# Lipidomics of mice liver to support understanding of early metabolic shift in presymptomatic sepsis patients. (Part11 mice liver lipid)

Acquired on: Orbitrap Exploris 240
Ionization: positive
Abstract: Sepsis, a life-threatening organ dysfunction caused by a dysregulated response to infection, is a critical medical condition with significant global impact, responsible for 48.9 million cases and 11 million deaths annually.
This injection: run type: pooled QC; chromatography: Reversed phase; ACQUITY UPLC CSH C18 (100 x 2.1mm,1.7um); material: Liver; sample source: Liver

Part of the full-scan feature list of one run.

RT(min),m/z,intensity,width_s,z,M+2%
13.96,1331.225,5.8e6,20,1,-
13.97,1040.336,4.9e8,4,1,91
13.97,1096.398,2.3e7,3,1,94
13.97,1292.240,1.3e7,3,1,-
13.97,1236.176,1.2e7,4,1,-
13.97,1069.368,9.7e6,3,1,61
13.97,1068.366,8.7e6,4,-,-
13.97,1296.235,7.6e6,3,-,-
13.97,818.225,7.1e6,3,1,64
13.98,1056.276,2.8e7,3,1,94
13.98,737.546,7.7e6,62,1,-
13.98,1112.339,6.2e6,3,1,109
14.01,860.326,2.3e7,3,1,63
14.02,1232.272,2.7e7,5,1,-
14.02,1204.239,1.0e7,5,1,97
14.03,1176.210,1.1e8,4,1,-
14.03,1219.257,7.0e6,4,1,71
14.04,1074.287,2.2e7,5,1,97
14.10,1116.243,8.0e7,4,1,-
14.10,1172.305,1.5e7,4,1,-
14.10,1144.273,5.9e6,4,1,87
14.11,1326.228,1.3e7,17,1,-
14.11,1206.301,6.9e6,3,1,-
14.13,996.309,6.3e7,4,1,89
14.13,1330.225,9.1e6,17,-,-
14.15,1176.210,6.2e7,4,1,-
14.15,1232.273,2.0e7,5,1,-
14.15,1204.237,6.1e6,4,-,-
14.16,832.240,2.7e7,3,1,66
14.16,1225.302,5.8e6,4,1,84
14.16,1206.230,5.7e6,3,1,-
14.18,966.226,2.7e7,4,1,92
14.18,816.300,9.9e6,3,1,65
14.20,1294.365,9.7e8,3,1,-
14.20,1350.427,9.3e7,3,1,-
14.20,1322.397,2.0e7,5,1,-
14.20,1336.405,1.2e7,5,1,-
14.20,1294.566,7.0e6,3,1,-
14.20,1315.292,6.6e6,3,1,-
14.20,1296.525,6.6e6,3,-,-
